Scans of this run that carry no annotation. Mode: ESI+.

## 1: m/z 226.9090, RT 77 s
[118.949,0.062],
[144.009,0.102],
[145.934,0.090],
[147.980,0.120],
[152.987,0.089],
[164.089,1.000],
[164.988,0.077],
[165.092,0.099],
[176.019,0.082],
[184.993,0.075],
[185.980,0.091],
[186.000,0.090],
[186.022,0.095],
[188.002,0.065],
[192.983,0.080],
[201.048,0.145],
[208.079,0.060],
[214.982,0.084]

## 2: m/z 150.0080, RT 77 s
[69.039,0.067],
[77.039,0.042],
[93.037,0.046],
[94.065,0.322],
[106.066,0.230],
[106.117,0.053],
[108.038,0.049],
[111.969,0.072],
[121.029,0.283],
[122.060,1.000],
[123.067,0.065],
[125.078,0.073],
[134.006,0.081],
[135.031,0.195]

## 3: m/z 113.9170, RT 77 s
[77.037,1.000]

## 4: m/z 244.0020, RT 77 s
[104.078,0.231],
[131.012,0.184],
[153.048,0.186],
[155.061,0.227],
[166.941,0.178],
[169.955,0.241],
[180.064,1.000],
[189.019,0.180],
[191.067,0.249],
[191.080,0.299],
[199.024,0.192],
[205.016,0.223],
[205.033,0.200],
[206.988,0.191],
[207.074,0.212],
[210.987,0.224],
[219.071,0.334],
[228.089,0.193]

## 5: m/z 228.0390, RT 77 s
[97.967,0.082],
[137.065,0.162],
[141.090,0.098],
[141.995,0.146],
[144.016,0.075],
[159.014,0.073],
[164.089,1.000],
[167.011,0.097],
[175.014,0.077],
[176.063,0.090],
[185.991,0.105],
[186.071,0.120],
[187.990,0.094],
[191.004,0.100],
[192.979,0.104],
[194.952,0.095],
[201.052,0.083],
[218.017,0.074]

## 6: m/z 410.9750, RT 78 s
[191.033,0.176],
[200.009,0.176],
[209.980,0.205],
[249.029,0.268],
[278.124,0.221],
[321.010,0.373],
[328.975,1.000],
[329.985,0.298],
[331.961,0.180],
[346.983,0.245],
[349.018,0.191],
[369.997,0.840],
[371.004,0.216],
[376.054,0.172],
[377.010,0.770],
[378.015,0.346],
[387.205,0.160],
[396.037,0.202]

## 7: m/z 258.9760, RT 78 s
[132.997,0.258],
[161.995,0.251],
[164.972,0.377],
[173.967,1.000],
[176.972,0.404],
[178.904,0.251],
[180.960,0.315],
[198.050,0.281],
[200.000,0.368],
[201.052,0.339],
[217.951,0.436],
[217.992,0.328],
[219.023,0.348],
[220.019,0.341],
[220.987,0.291],
[229.977,0.265],
[234.080,0.473],
[245.048,0.286]

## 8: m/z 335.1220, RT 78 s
[107.055,0.344],
[191.037,0.319],
[209.971,0.290],
[216.983,0.449],
[234.972,0.283],
[235.935,0.454],
[235.999,0.276],
[249.961,0.354],
[249.979,0.609],
[250.990,0.410],
[254.868,0.354],
[276.961,0.635],
[277.973,1.000],
[289.066,0.297],
[293.023,0.369],
[294.981,0.453],
[295.036,0.315],
[297.117,0.512]

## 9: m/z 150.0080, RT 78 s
[55.935,0.091],
[65.039,0.269],
[81.076,0.174],
[92.047,0.143],
[94.056,0.254],
[94.064,0.282],
[95.070,0.246],
[108.039,0.237],
[110.006,0.093],
[111.969,0.139],
[121.030,0.317],
[122.058,0.672],
[126.051,0.132],
[134.047,0.123],
[134.060,0.266],
[135.029,1.000],
[135.072,0.137],
[136.064,0.132]

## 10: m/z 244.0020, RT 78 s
[136.075,0.463],
[164.959,0.518],
[169.067,0.471],
[180.066,1.000],
[184.078,0.502],
[186.996,0.419],
[188.903,0.491],
[191.070,0.613],
[204.985,0.658],
[205.012,0.789],
[206.046,0.615],
[206.921,0.541],
[207.088,0.451],
[210.050,0.447],
[210.989,0.725],
[219.070,0.953],
[228.021,0.441],
[228.039,0.422]

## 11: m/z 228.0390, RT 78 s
[102.093,0.254],
[124.012,0.298],
[131.964,0.259],
[135.083,0.219],
[141.991,0.555],
[142.982,0.217],
[145.926,0.733],
[164.088,1.000],
[184.095,0.294],
[187.001,0.247],
[189.970,0.354],
[192.977,0.395],
[193.045,0.397],
[202.050,0.307],
[210.075,0.236],
[212.078,0.301],
[213.057,0.384],
[213.087,0.233]

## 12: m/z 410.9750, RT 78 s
[240.072,0.189],
[257.032,0.155],
[285.965,0.168],
[296.015,0.168],
[304.142,0.174],
[321.022,0.190],
[325.148,0.154],
[328.973,0.860],
[329.990,0.175],
[331.965,0.188],
[346.992,0.277],
[354.908,0.148],
[368.995,0.218],
[369.979,0.186],
[370.002,0.684],
[371.003,0.155],
[377.009,1.000],
[377.030,0.164]

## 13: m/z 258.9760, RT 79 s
[132.978,0.470],
[158.973,0.415],
[173.965,1.000],
[174.055,0.445],
[175.966,0.490],
[176.935,0.492],
[178.914,0.436],
[178.966,0.580],
[191.083,0.527],
[207.073,0.433],
[209.057,0.508],
[214.006,0.400],
[217.961,0.488],
[219.016,0.367],
[219.978,0.406],
[222.013,0.352],
[241.055,0.396],
[241.097,0.415]

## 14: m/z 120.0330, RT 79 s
[65.040,0.452],
[79.056,0.433],
[91.051,0.196],
[92.053,0.064],
[93.071,0.331],
[102.010,0.060],
[103.045,0.171],
[103.055,1.000],
[104.061,0.151],
[109.056,0.058],
[118.070,0.142]

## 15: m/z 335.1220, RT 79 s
[207.970,0.262],
[209.971,0.304],
[235.940,0.273],
[236.950,0.435],
[247.965,0.262],
[253.952,0.226],
[255.103,0.260],
[256.857,0.510],
[275.955,0.231],
[275.980,0.281],
[276.968,1.000],
[277.000,0.302],
[277.969,0.461],
[293.028,0.341],
[293.070,0.286],
[294.982,0.363],
[295.095,0.233],
[297.114,0.308]

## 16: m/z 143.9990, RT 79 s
[62.932,0.090],
[77.040,0.221],
[87.050,0.106],
[101.954,0.075],
[102.014,0.501],
[102.081,0.077],
[102.952,0.227],
[103.057,0.298],
[103.956,0.068],
[104.950,0.065],
[105.956,0.106],
[112.044,1.000],
[113.029,0.300],
[126.033,0.329],
[127.028,0.081],
[128.014,0.113],
[128.050,0.161],
[130.010,0.156]

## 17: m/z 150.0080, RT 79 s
[70.941,0.358],
[79.057,0.223],
[81.064,0.155],
[92.047,0.269],
[94.068,0.267],
[106.039,0.230],
[106.071,0.236],
[111.970,0.699],
[121.033,0.479],
[122.059,1.000],
[123.046,0.176],
[124.052,0.165],
[133.057,0.268],
[134.023,0.176],
[134.066,0.213],
[135.031,0.964],
[136.042,0.213],
[139.061,0.294]

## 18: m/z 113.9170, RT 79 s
[89.036,1.000],
[91.052,0.217]

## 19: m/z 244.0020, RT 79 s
[100.028,0.486],
[119.082,0.601],
[121.102,0.486],
[145.026,0.631],
[166.944,0.641],
[182.969,0.611],
[192.984,0.538],
[193.988,0.776],
[206.051,1.000],
[209.051,0.531],
[210.999,0.549],
[212.047,0.701],
[219.064,0.496],
[225.096,0.591],
[228.013,0.596],
[228.024,0.631],
[228.072,0.516],
[229.039,0.816]

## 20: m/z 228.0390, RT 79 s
[140.034,0.733],
[142.973,0.838],
[142.998,0.633],
[144.016,0.541],
[149.971,0.787],
[152.067,0.544],
[173.991,0.727],
[176.068,0.677],
[184.006,0.562],
[187.011,0.573],
[187.954,0.560],
[188.008,1.000],
[192.992,0.594],
[194.955,0.522],
[195.014,0.588],
[210.993,0.594],
[213.062,0.683],
[228.037,0.710]

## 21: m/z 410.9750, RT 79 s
[171.005,0.197],
[198.043,0.202],
[205.016,0.266],
[225.942,0.233],
[305.980,0.182],
[321.014,0.803],
[321.028,0.230],
[327.920,0.211],
[328.974,1.000],
[331.966,0.260],
[346.988,0.285],
[359.009,0.179],
[370.002,0.944],
[370.055,0.203],
[371.003,0.300],
[377.003,0.901],
[378.017,0.253],
[396.262,0.260]

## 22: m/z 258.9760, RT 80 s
[106.070,0.376],
[131.972,0.400],
[144.993,0.550],
[158.974,0.478],
[173.970,0.815],
[174.966,0.414],
[177.981,0.655],
[178.970,1.000],
[188.112,0.379],
[195.977,0.496],
[197.977,0.386],
[198.039,0.380],
[216.072,0.851],
[218.997,0.472],
[219.991,0.430],
[225.083,0.389],
[241.061,0.513],
[242.100,0.885]

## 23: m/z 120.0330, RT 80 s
[78.042,0.045],
[91.055,0.312],
[92.046,0.224],
[93.051,0.116],
[93.067,0.045],
[103.053,1.000],
[117.061,0.167],
[118.064,0.093]

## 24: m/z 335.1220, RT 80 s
[151.987,0.305],
[209.962,0.736],
[235.934,0.243],
[235.961,0.269],
[236.950,0.457],
[248.978,0.294],
[250.991,0.261],
[254.957,0.230],
[275.058,0.220],
[275.957,0.726],
[276.962,1.000],
[277.954,0.242],
[277.975,0.435],
[293.020,0.396],
[294.981,0.539],
[295.134,0.295],
[295.986,0.434],
[297.112,0.349]

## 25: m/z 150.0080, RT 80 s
[81.053,0.214],
[96.047,0.281],
[110.036,0.340],
[111.044,0.270],
[111.060,0.106],
[111.971,0.548],
[121.029,1.000],
[121.039,0.128],
[123.060,0.199],
[124.037,0.410],
[125.041,0.190],
[131.012,0.154],
[133.083,0.106],
[134.039,0.266],
[134.061,0.273],
[135.028,0.770],
[135.064,0.223],
[139.064,0.123]

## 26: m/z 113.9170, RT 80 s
[90.038,1.000],
[108.276,0.394]

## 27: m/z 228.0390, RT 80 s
[94.069,0.409],
[95.970,0.401],
[98.064,0.416],
[141.998,0.476],
[144.010,0.480],
[158.078,0.295],
[160.985,0.363],
[168.051,0.516],
[172.028,0.350],
[185.007,0.316],
[185.981,0.420],
[188.038,0.316],
[190.991,1.000],
[197.028,0.968],
[209.032,0.569],
[212.020,0.297],
[212.051,0.332],
[213.050,0.392]

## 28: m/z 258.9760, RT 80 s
[99.959,0.605],
[132.973,0.365],
[173.967,1.000],
[174.019,0.319],
[178.022,0.332],
[178.910,0.404],
[179.956,0.360],
[179.977,0.332],
[193.973,0.378],
[199.871,0.337],
[210.951,0.620],
[217.959,0.396],
[224.091,0.447],
[234.081,0.289],
[235.061,0.375],
[240.998,0.431],
[241.032,0.342],
[242.098,0.299]

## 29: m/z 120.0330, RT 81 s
[80.051,0.117],
[92.056,0.068],
[93.032,0.197],
[93.057,0.204],
[95.047,0.361],
[102.021,0.179],
[103.054,1.000],
[103.129,0.088],
[104.060,0.504],
[118.068,0.135]

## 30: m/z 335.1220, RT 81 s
[96.047,0.173],
[108.995,0.159],
[199.995,0.250],
[206.101,0.305],
[209.962,0.340],
[226.878,0.158],
[235.937,0.371],
[250.032,0.170],
[253.847,0.204],
[253.944,0.160],
[254.871,0.154],
[275.954,0.480],
[276.964,1.000],
[277.973,0.444],
[279.925,0.564],
[291.067,0.165],
[294.975,0.236],
[295.016,0.159]

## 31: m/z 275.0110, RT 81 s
[191.034,1.000],
[192.038,0.110],
[201.046,0.184]

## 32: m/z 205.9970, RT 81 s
[132.046,0.074],
[144.046,0.068],
[163.039,0.111],
[165.060,0.049],
[188.035,0.384],
[191.035,1.000]

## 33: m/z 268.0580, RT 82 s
[136.062,1.000],
[137.066,0.169],
[164.004,0.042],
[181.965,0.042],
[184.007,0.190],
[185.012,0.062],
[227.031,0.053],
[228.017,0.285],
[229.020,0.041]

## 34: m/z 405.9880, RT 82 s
[136.061,0.838],
[169.005,0.368],
[200.946,0.392],
[200.975,0.561],
[253.034,0.595],
[276.067,0.375],
[289.027,0.297],
[296.992,0.324],
[307.112,0.291],
[311.065,0.311],
[321.011,1.000],
[333.030,0.311],
[343.928,0.338],
[344.427,0.375],
[346.977,0.338],
[349.018,0.483],
[367.023,0.471],
[390.793,0.463]

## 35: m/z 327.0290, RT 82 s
[139.040,0.105],
[161.058,0.091],
[201.057,0.092],
[202.873,0.093],
[217.048,0.175],
[219.066,0.249],
[221.049,0.114],
[223.991,0.095],
[231.031,0.174],
[235.061,0.088],
[245.047,0.180],
[246.859,0.262],
[247.058,0.236],
[273.039,0.336],
[285.102,1.000],
[286.101,0.199],
[288.017,0.085],
[291.051,0.252]

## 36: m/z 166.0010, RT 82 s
[84.937,0.042],
[95.059,0.040],
[96.961,0.319],
[108.963,0.072],
[120.081,0.157],
[124.955,0.097],
[125.965,0.042],
[126.958,0.048],
[128.950,0.248],
[135.033,0.049],
[138.059,0.063],
[149.076,0.045],
[150.074,1.000],
[151.082,0.068],
[152.034,0.275]

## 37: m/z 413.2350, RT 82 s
[150.076,0.235],
[243.035,0.190],
[287.993,0.296],
[301.138,0.268],
[305.023,0.217],
[314.004,0.252],
[320.998,0.191],
[321.021,0.529],
[326.985,0.277],
[330.984,0.216],
[332.970,0.177],
[333.971,0.282],
[333.988,0.277],
[349.023,0.177],
[356.978,0.185],
[374.987,0.245],
[377.011,1.000],
[396.279,0.215]

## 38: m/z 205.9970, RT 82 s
[126.948,0.056],
[132.044,0.074],
[135.042,0.071],
[160.041,0.051],
[163.036,0.058],
[165.049,0.075],
[188.034,0.485],
[189.039,0.065],
[191.033,1.000]

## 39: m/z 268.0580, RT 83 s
[136.061,1.000],
[137.065,0.041],
[141.997,0.046],
[184.006,0.316],
[184.857,0.041],
[207.983,0.043],
[227.998,0.110],
[228.019,0.170]

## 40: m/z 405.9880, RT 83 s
[136.063,1.000],
[236.988,0.216],
[254.029,0.232],
[263.951,0.224],
[300.984,0.255],
[307.968,0.216],
[317.021,0.229],
[323.019,0.432],
[323.979,0.214],
[324.989,0.329],
[325.149,0.479],
[325.182,0.466],
[345.019,0.466],
[349.054,0.375],
[357.108,0.286],
[363.024,0.254],
[365.059,0.312],
[367.091,0.211]

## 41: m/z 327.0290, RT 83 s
[172.862,0.185],
[191.083,0.088],
[202.873,0.165],
[217.048,0.269],
[218.867,0.093],
[219.059,0.113],
[219.070,0.142],
[244.993,0.099],
[245.042,0.249],
[246.861,0.431],
[247.058,0.295],
[262.075,0.087],
[273.036,0.353],
[274.025,0.085],
[274.045,0.088],
[285.101,1.000],
[285.160,0.113],
[286.100,0.521]

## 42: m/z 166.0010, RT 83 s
[83.931,0.062],
[85.943,0.086],
[96.962,0.283],
[104.048,0.052],
[109.054,0.054],
[110.967,0.075],
[111.046,0.054],
[113.966,0.051],
[120.080,0.235],
[124.951,0.057],
[124.993,0.068],
[125.961,0.059],
[128.949,0.272],
[138.058,0.102],
[139.042,0.103],
[150.055,0.193],
[150.073,1.000],
[152.033,0.244]

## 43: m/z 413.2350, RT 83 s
[150.077,0.447],
[253.068,0.363],
[278.985,0.333],
[282.122,0.485],
[310.969,0.333],
[321.020,0.929],
[327.966,0.444],
[328.970,0.330],
[330.988,0.555],
[332.982,0.354],
[333.978,1.000],
[356.980,0.424],
[361.017,0.456],
[373.943,0.450],
[375.998,0.412],
[377.003,0.431],
[377.992,0.354],
[378.006,0.449]

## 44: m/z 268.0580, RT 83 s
[136.006,0.051],
[136.061,1.000],
[141.998,0.044],
[153.993,0.047],
[171.867,0.053],
[181.989,0.045],
[182.984,0.043],
[183.007,0.063],
[183.971,0.045],
[184.006,0.237],
[185.019,0.053],
[198.986,0.047],
[227.991,0.078],
[228.019,0.208],
[228.977,0.047]

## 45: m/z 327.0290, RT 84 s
[172.864,0.052],
[202.874,0.092],
[217.048,0.101],
[217.057,0.057],
[219.062,0.082],
[244.866,0.061],
[245.048,0.062],
[246.863,0.097],
[247.061,0.107],
[269.990,0.068],
[273.041,0.103],
[281.049,0.056],
[285.032,0.054],
[285.101,1.000],
[286.101,0.155],
[291.048,0.058],
[303.112,0.053],
[308.082,0.053]

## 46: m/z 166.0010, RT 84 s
[83.930,0.060],
[84.960,0.057],
[95.086,0.053],
[96.962,0.245],
[114.970,0.046],
[120.077,0.064],
[120.089,0.109],
[124.958,0.094],
[128.949,0.215],
[149.035,0.053],
[149.071,0.085],
[150.044,0.145],
[150.073,1.000],
[151.072,0.067],
[151.081,0.055],
[152.023,0.059],
[152.036,0.054],
[152.050,0.046]

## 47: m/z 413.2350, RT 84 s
[164.937,0.599],
[198.000,0.488],
[232.894,0.378],
[245.047,0.397],
[321.015,0.535],
[328.971,0.606],
[329.968,0.588],
[330.996,0.888],
[331.958,0.541],
[338.995,0.384],
[349.010,0.814],
[361.017,0.689],
[370.998,0.609],
[371.026,0.388],
[375.022,0.416],
[376.013,0.528],
[377.004,1.000],
[398.292,0.477]

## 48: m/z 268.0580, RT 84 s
[136.062,1.000],
[137.064,0.134],
[166.970,0.042],
[180.971,0.063],
[184.006,0.160],
[184.980,0.059],
[227.038,0.054],
[227.991,0.048],
[228.018,0.237]

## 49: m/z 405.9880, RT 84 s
[136.064,1.000],
[193.983,0.269],
[202.035,0.355],
[216.983,0.287],
[262.986,0.269],
[272.043,0.330],
[279.937,0.385],
[295.990,0.373],
[315.688,0.360],
[321.018,0.520],
[322.042,0.260],
[323.976,0.495],
[325.142,0.292],
[328.975,0.335],
[345.015,0.824],
[365.202,0.317],
[388.156,0.317],
[391.130,0.317]

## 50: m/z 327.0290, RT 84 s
[151.042,0.058],
[172.861,0.132],
[190.871,0.053],
[195.931,0.077],
[222.039,0.064],
[231.078,0.050],
[233.000,0.052],
[241.991,0.061],
[246.864,0.176],
[269.194,0.060],
[285.007,0.050],
[285.101,1.000],
[285.960,0.067],
[286.074,0.070],
[286.098,0.234],
[289.032,0.057],
[292.029,0.077],
[303.109,0.127]

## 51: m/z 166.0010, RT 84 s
[67.935,0.052],
[96.962,0.661],
[106.043,0.091],
[107.049,0.045],
[111.041,0.167],
[120.076,0.088],
[124.955,0.067],
[124.966,0.054],
[125.963,0.099],
[128.945,0.122],
[128.955,0.093],
[132.081,0.057],
[141.053,0.048],
[142.055,0.050],
[149.071,0.319],
[150.040,0.096],
[150.072,1.000],
[152.038,0.241]

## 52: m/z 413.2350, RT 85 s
[242.057,0.693],
[243.980,0.339],
[254.172,0.332],
[277.028,0.779],
[289.974,0.609],
[321.020,0.687],
[329.976,0.392],
[330.992,0.396],
[331.964,0.522],
[332.970,1.000],
[333.971,0.608],
[338.800,0.589],
[349.021,0.328],
[370.995,0.355],
[374.975,0.582],
[377.001,0.603],
[377.024,0.479],
[397.299,0.432]

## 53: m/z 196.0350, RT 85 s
[96.959,0.043],
[113.963,0.075],
[138.067,0.318],
[150.081,0.067],
[152.059,0.062],
[169.073,0.061],
[178.073,1.000],
[179.056,0.056],
[179.075,0.142]

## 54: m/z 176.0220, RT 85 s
[93.974,0.311],
[96.935,0.199],
[96.943,0.137],
[96.961,1.000],
[108.054,0.205],
[130.063,0.219],
[133.049,0.160],
[135.031,0.263],
[135.051,0.142],
[136.062,0.412],
[137.986,0.493],
[137.995,0.274],
[146.057,0.234],
[148.076,0.500],
[158.002,0.159],
[162.059,0.199],
[162.077,0.420],
[163.070,0.162]

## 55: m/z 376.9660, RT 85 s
[152.053,0.184],
[166.055,0.149],
[185.167,0.110],
[204.967,0.116],
[251.179,0.141],
[265.194,0.209],
[275.053,0.130],
[298.903,0.134],
[333.144,0.117],
[335.028,0.118],
[335.165,1.000],
[335.979,0.116],
[336.164,0.318],
[336.185,0.138],
[337.160,0.108],
[337.183,0.352],
[338.180,0.175],
[338.983,0.261]

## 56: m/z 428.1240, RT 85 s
[150.073,0.768],
[235.985,0.100],
[262.969,0.082],
[285.097,0.150],
[298.957,0.081],
[317.974,0.099],
[326.987,0.071],
[328.975,1.000],
[329.971,0.105],
[344.980,0.254],
[345.971,0.200],
[346.985,0.443],
[347.003,0.096],
[347.987,0.116],
[369.986,0.101],
[370.002,0.119],
[385.999,0.092],
[387.002,0.119]

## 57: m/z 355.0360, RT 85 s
[118.966,0.268],
[123.045,0.329],
[180.086,1.000],
[184.013,0.292],
[194.078,0.342],
[196.097,0.278],
[198.966,0.268],
[225.999,0.282],
[247.001,0.378],
[249.041,0.300],
[268.038,0.277],
[289.911,0.415],
[293.153,0.322],
[314.041,0.381],
[315.950,0.403],
[316.988,0.314],
[317.019,0.481],
[337.116,0.420]

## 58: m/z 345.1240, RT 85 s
[140.072,0.713],
[163.075,0.372],
[180.991,0.359],
[196.091,0.434],
[228.082,0.356],
[235.978,0.462],
[245.116,0.939],
[252.891,0.341],
[255.033,0.351],
[257.992,0.707],
[261.979,1.000],
[287.973,0.315],
[303.065,0.391],
[303.225,0.591],
[303.990,0.449],
[306.984,0.351],
[326.975,0.395],
[327.145,0.325]

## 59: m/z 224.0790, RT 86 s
[97.968,1.000],
[98.969,0.143],
[113.961,0.080],
[121.063,0.080],
[137.966,0.138],
[138.976,0.079],
[139.974,0.099],
[141.958,0.431],
[141.993,0.110],
[142.905,0.220],
[142.936,0.079],
[182.959,0.073],
[184.005,0.134],
[185.988,0.081],
[192.981,0.076],
[207.028,0.239],
[207.041,0.089],
[208.026,0.122]

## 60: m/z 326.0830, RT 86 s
[124.040,0.054],
[172.861,0.241],
[197.988,0.078],
[202.876,0.057],
[240.985,0.052],
[242.956,0.048],
[245.039,0.066],
[246.858,0.109],
[246.869,0.047],
[247.863,0.083],
[252.876,0.048],
[256.050,0.050],
[284.103,0.049],
[285.101,1.000],
[286.086,0.050],
[286.105,0.197],
[287.101,0.061],
[288.019,0.055]

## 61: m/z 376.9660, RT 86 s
[127.046,0.109],
[130.978,0.102],
[157.990,0.100],
[166.057,0.174],
[185.163,0.111],
[232.988,0.122],
[233.958,0.134],
[259.084,0.094],
[265.196,0.118],
[295.952,0.113],
[300.909,0.294],
[332.145,0.116],
[333.160,0.381],
[334.987,0.124],
[335.167,1.000],
[336.173,0.248],
[337.017,0.116],
[337.185,0.394]

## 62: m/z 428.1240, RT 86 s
[128.064,0.085],
[150.075,1.000],
[244.998,0.117],
[285.099,0.196],
[317.984,0.127],
[328.974,0.683],
[341.025,0.077],
[344.958,0.078],
[344.971,0.273],
[345.975,0.454],
[346.987,0.435],
[347.124,0.078],
[347.982,0.091],
[364.994,0.120],
[369.996,0.111],
[387.004,0.272],
[388.007,0.095],
[389.022,0.079]

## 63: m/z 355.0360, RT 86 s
[102.032,0.497],
[164.873,0.488],
[180.091,1.000],
[198.006,0.561],
[200.984,0.540],
[215.990,0.497],
[271.994,0.749],
[272.992,0.606],
[275.044,0.603],
[280.012,0.938],
[313.975,0.490],
[314.015,0.535],
[314.082,0.505],
[315.094,0.574],
[315.995,0.518],
[322.118,0.651],
[341.024,0.681],
[342.012,0.514]

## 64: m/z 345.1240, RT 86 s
[140.065,0.350],
[163.081,0.650],
[174.056,0.386],
[197.956,0.331],
[217.986,0.427],
[245.108,0.593],
[257.981,0.407],
[258.995,0.477],
[259.997,0.722],
[261.959,0.661],
[261.979,0.706],
[261.999,0.341],
[266.102,0.620],
[271.105,0.358],
[281.858,0.548],
[299.013,0.418],
[303.997,1.000],
[327.160,0.444]

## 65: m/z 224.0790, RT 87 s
[97.969,1.000],
[98.970,0.106],
[113.964,0.231],
[139.982,0.090],
[140.962,0.192],
[140.971,0.067],
[141.929,0.075],
[141.957,0.426],
[141.998,0.081],
[142.909,0.090],
[165.052,0.133],
[166.054,0.078],
[181.987,0.145],
[183.932,0.188],
[184.985,0.110],
[185.039,0.072],
[195.071,0.087],
[207.028,0.176]

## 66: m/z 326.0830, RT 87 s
[124.039,0.055],
[172.862,0.104],
[190.871,0.042],
[192.066,0.043],
[202.872,0.128],
[242.014,0.046],
[243.990,0.056],
[246.862,0.127],
[269.003,0.046],
[284.099,0.093],
[285.101,1.000],
[286.105,0.194]

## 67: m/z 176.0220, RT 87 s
[70.963,0.218],
[81.037,0.228],
[96.962,1.000],
[109.972,0.109],
[110.033,0.113],
[128.949,0.144],
[130.064,0.225],
[132.052,0.169],
[137.962,0.115],
[137.970,0.230],
[137.989,0.324],
[145.047,0.150],
[148.075,0.208],
[150.094,0.193],
[158.059,0.109],
[161.070,0.116],
[162.080,0.326],
[165.041,0.106]

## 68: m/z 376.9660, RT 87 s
[166.054,0.098],
[213.160,0.105],
[250.985,0.154],
[265.197,0.143],
[295.939,0.117],
[297.941,0.095],
[298.985,0.107],
[333.137,0.113],
[333.156,0.150],
[334.158,0.085],
[334.985,0.091],
[335.169,1.000],
[336.164,0.320],
[337.166,0.180],
[337.190,0.269],
[339.123,0.103],
[339.187,0.104],
[345.018,0.094]

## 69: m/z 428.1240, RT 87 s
[98.985,0.157],
[150.073,1.000],
[199.999,0.171],
[237.983,0.143],
[261.986,0.125],
[285.100,0.246],
[317.991,0.193],
[328.962,0.235],
[328.979,0.571],
[344.959,0.291],
[345.975,0.245],
[346.984,0.945],
[348.975,0.187],
[369.988,0.118],
[370.002,0.381],
[385.992,0.196],
[387.001,0.198],
[388.004,0.152]

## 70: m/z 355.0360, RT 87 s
[180.087,0.671],
[213.953,0.576],
[215.988,0.796],
[233.040,0.822],
[254.865,0.769],
[256.973,0.691],
[266.998,0.869],
[313.999,1.000],
[314.962,0.728],
[317.016,0.633],
[317.030,0.608],
[317.087,0.702],
[317.304,0.549],
[337.062,0.659],
[338.136,0.560],
[339.097,0.525],
[340.248,0.565],
[341.009,0.672]

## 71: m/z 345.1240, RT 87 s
[104.072,0.412],
[140.069,0.290],
[163.072,0.345],
[186.991,0.356],
[195.088,0.311],
[206.080,0.576],
[215.998,0.277],
[224.095,0.284],
[232.976,0.296],
[239.011,0.379],
[239.023,0.386],
[245.117,1.000],
[261.979,0.329],
[298.997,0.377],
[303.995,0.396],
[304.988,0.273],
[305.974,0.443],
[327.162,0.437]

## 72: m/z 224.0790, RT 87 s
[56.941,0.068],
[93.070,0.073],
[97.969,1.000],
[98.970,0.093],
[113.963,0.149],
[139.984,0.175],
[140.966,0.254],
[141.934,0.063],
[141.958,0.430],
[141.989,0.078],
[150.056,0.069],
[158.974,0.106],
[165.057,0.080],
[183.930,0.123],
[184.005,0.083],
[184.998,0.072],
[185.985,0.189],
[207.031,0.259]

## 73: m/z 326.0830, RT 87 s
[136.061,0.091],
[170.866,0.058],
[172.863,0.070],
[181.997,0.057],
[184.939,0.045],
[196.985,0.052],
[197.989,0.082],
[202.870,0.077],
[245.000,0.055],
[246.856,0.089],
[264.086,0.047],
[265.005,0.050],
[283.113,0.111],
[284.116,0.121],
[285.017,0.046],
[285.100,1.000],
[286.101,0.281],
[309.037,0.047]

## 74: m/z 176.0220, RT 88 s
[93.039,0.090],
[93.095,0.076],
[94.039,0.111],
[96.934,0.177],
[96.960,1.000],
[109.969,0.227],
[116.978,0.075],
[128.949,0.225],
[130.062,0.091],
[132.042,0.075],
[134.061,0.103],
[137.986,0.313],
[148.073,0.201],
[149.086,0.080],
[158.066,0.152],
[161.078,0.104],
[162.054,0.188],
[162.074,0.105]

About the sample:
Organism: Lecanicillium psalliotae
MS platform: Xevo TQ MS
Study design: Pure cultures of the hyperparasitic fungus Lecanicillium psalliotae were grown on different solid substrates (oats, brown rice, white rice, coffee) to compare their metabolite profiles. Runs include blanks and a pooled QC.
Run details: medium: brown rice; strain: H35
Dataset: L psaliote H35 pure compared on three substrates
